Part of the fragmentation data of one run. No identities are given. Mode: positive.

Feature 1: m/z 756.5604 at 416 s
86.0981 5
125.0041 6
184.0743 100
756.5579 87

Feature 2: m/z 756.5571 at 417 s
146.9823 4
184.0738 100
185.0770 5
756.5583 98

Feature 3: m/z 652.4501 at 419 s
184.0734 24
218.1545 85
219.1592 10
252.2705 5
264.2692 6
435.2995 100
436.3028 23
437.2978 7

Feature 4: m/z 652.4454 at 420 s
184.0731 22
218.1543 100
219.1578 26
435.3003 94
436.3038 28
437.3098 9

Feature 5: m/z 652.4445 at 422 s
98.9865 5
148.0746 4
156.1543 4
166.0614 5
178.1314 6
184.0736 23
218.1543 100
219.1560 14
254.2786 6
264.2681 24
265.2753 6
282.2790 5
282.3162 4
292.2639 4
391.2516 4
435.2987 78
436.3037 40
437.3081 10

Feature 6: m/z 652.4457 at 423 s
184.0754 19
185.0730 5
218.1555 100
219.1579 11
264.2680 28
265.2733 5
278.2862 4
283.2851 4
300.2881 5
435.2981 73
436.3049 23
437.3053 7
634.6314 7
649.5169 5

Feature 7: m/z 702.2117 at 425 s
125.0007 6
167.0554 10
184.0742 100
185.0769 16
223.0656 37
224.0600 13
225.0407 20
225.0678 7
227.0410 7
238.2498 6
239.0873 9
250.2554 13
251.2598 8
264.2710 7
265.2745 6
266.9989 11
281.0518 19
282.0579 8
285.0107 18
286.0112 6
299.0634 39
300.0649 21
301.0533 8
303.0237 22
341.0193 13
342.0221 6
355.0712 70
356.0690 31
357.0684 9
359.0300 34
360.0290 22
371.0995 13
373.0804 11
429.0862 23
445.1181 9
700.4777 9

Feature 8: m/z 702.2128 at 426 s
149.0452 8
167.0559 26
184.0737 50
207.0283 6
223.0648 72
225.0449 28
226.0413 10
227.0227 7
239.0976 8
250.2539 20
266.9991 7
268.9792 7
269.9789 6
281.0521 17
285.0089 37
286.0094 8
297.0799 8
299.0612 60
300.0641 17
301.0566 9
303.0211 18
341.0170 19
342.0187 10
355.0704 100
356.0688 44
357.0635 23
359.0287 58
360.0301 18
361.0249 13
371.0996 21
372.0993 10
373.0814 18
374.0754 6
375.0809 6
429.0872 21
430.0862 7

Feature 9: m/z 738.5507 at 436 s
136.1251 3
157.1227 3
161.0775 3
172.1129 4
181.1556 4
184.0758 11
185.0775 3
216.1376 3
221.1403 3
252.2655 3
254.1550 4
264.2846 3
265.2289 3
265.2605 3
272.2591 3
273.2623 2
282.2747 8
283.2778 5
288.1391 3
300.2853 3
313.2764 3
474.1823 3
484.3323 3
505.1968 3
549.0977 3
554.5048 9
555.5165 9
556.5207 7
562.3261 3
563.3560 3
573.5230 6
609.3885 4
635.4398 3
647.9397 3
735.5693 3
738.5486 100

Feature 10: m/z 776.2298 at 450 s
149.0484 7
167.0574 14
184.0756 11
223.0644 36
224.0661 9
225.0452 10
227.0274 7
239.0954 6
281.0497 11
282.0581 6
285.0103 22
286.0134 8
287.0167 7
297.0817 16
299.0624 52
300.0617 14
301.0587 12
303.0217 8
341.0210 9
344.9738 5
355.0710 100
356.0702 38
357.0690 20
359.0280 39
360.0272 15
361.0271 8
371.1012 29
372.1001 12
373.0829 17
374.0846 7
415.0386 8
429.0891 25
430.0899 5
431.0822 9
445.1196 6
446.1184 5

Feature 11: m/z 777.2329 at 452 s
101.0979 13
166.0899 11
167.0154 10
167.0557 39
179.0818 11
184.0737 32
221.0842 10
223.0649 44
224.0623 11
225.0099 10
225.0462 34
281.0485 13
282.0548 14
285.0129 29
286.0101 27
297.0810 16
298.0862 12
299.0628 68
300.0630 12
303.0191 20
341.0199 24
355.0009 10
355.0701 100
356.0704 48
357.0717 55
359.0289 50
360.0266 36
371.1014 52
372.0980 28
373.0857 34
374.0806 18
415.0350 11
429.0924 31
430.0927 16
431.0930 20
457.3451 11

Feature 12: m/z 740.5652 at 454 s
96.0837 6
101.0597 8
115.0756 11
117.0925 6
161.1381 6
163.1108 8
169.1267 7
178.1022 7
181.1099 7
205.1557 6
215.1759 6
250.1705 6
256.1461 7
264.1434 7
264.2744 6
265.2871 8
268.1882 8
309.1800 6
315.1613 7
319.1509 8
351.3405 6
366.2009 6
404.3101 6
501.7695 9
545.2499 7
555.3212 6
562.4551 8
668.1010 6
671.4508 6
673.6198 6
678.5345 6
724.4556 7
738.4139 6
738.5438 63
738.7278 6
740.5632 100

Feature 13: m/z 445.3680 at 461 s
93.0704 48
99.0420 36
107.0867 35
109.0596 42
109.1033 45
115.1184 44
136.0771 59
137.0561 40
137.0864 37
137.1027 35
140.0847 49
149.0278 100
165.0901 43
165.1288 37
179.1127 45
181.0778 43
203.0924 35
209.1338 55
212.1367 37
241.2034 42
274.1663 36
292.2233 37
302.1440 37
318.1889 35
374.2557 42
386.2038 41
386.2577 58
388.2687 57
390.2429 55
390.2820 95
401.2689 60
401.9512 41
402.2731 45
405.1354 36
417.1516 36
429.2857 40

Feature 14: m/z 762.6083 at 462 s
105.1135 7
117.0904 6
165.0955 12
170.1071 7
184.0744 100
185.0816 14
186.0774 7
229.0665 6
264.2454 6
264.2736 6
265.2253 6
266.2512 6
282.2792 12
283.2797 7
300.2891 29
301.2911 5
313.1947 6
374.2474 6
409.0127 8
458.3248 7
513.3036 7
525.8542 7
565.5519 6
582.4896 5
582.5452 10
583.5545 7
584.4987 6
584.5615 7
595.5138 5
600.5526 12
601.5501 4
637.3790 7
717.5121 6
760.5317 5

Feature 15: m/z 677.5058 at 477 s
86.0970 9
125.0005 7
128.0275 8
143.0178 4
184.0741 100
185.0767 7
186.0720 7
227.1626 5
233.1563 4
253.2985 5
264.2762 4
435.2823 9
460.3314 4
506.2850 4
552.3549 5
590.4695 6
592.4838 5
600.3623 5
608.5155 4
644.8867 5
675.5607 5
677.5056 26

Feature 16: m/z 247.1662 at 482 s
107.0559 6
124.0869 100
125.0884 7
148.0071 4
148.0569 6
148.0856 20
149.0767 7
165.1142 11
187.0858 4
189.1179 4

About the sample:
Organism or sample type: Mus musculus
Instrument: impact
Material: feces
Genotype: ApoE knockout
Dataset: ApoE-Knockout Mice Hypoxia Antibiotics
Keywords: Fecal, Mouse, Hypoxia
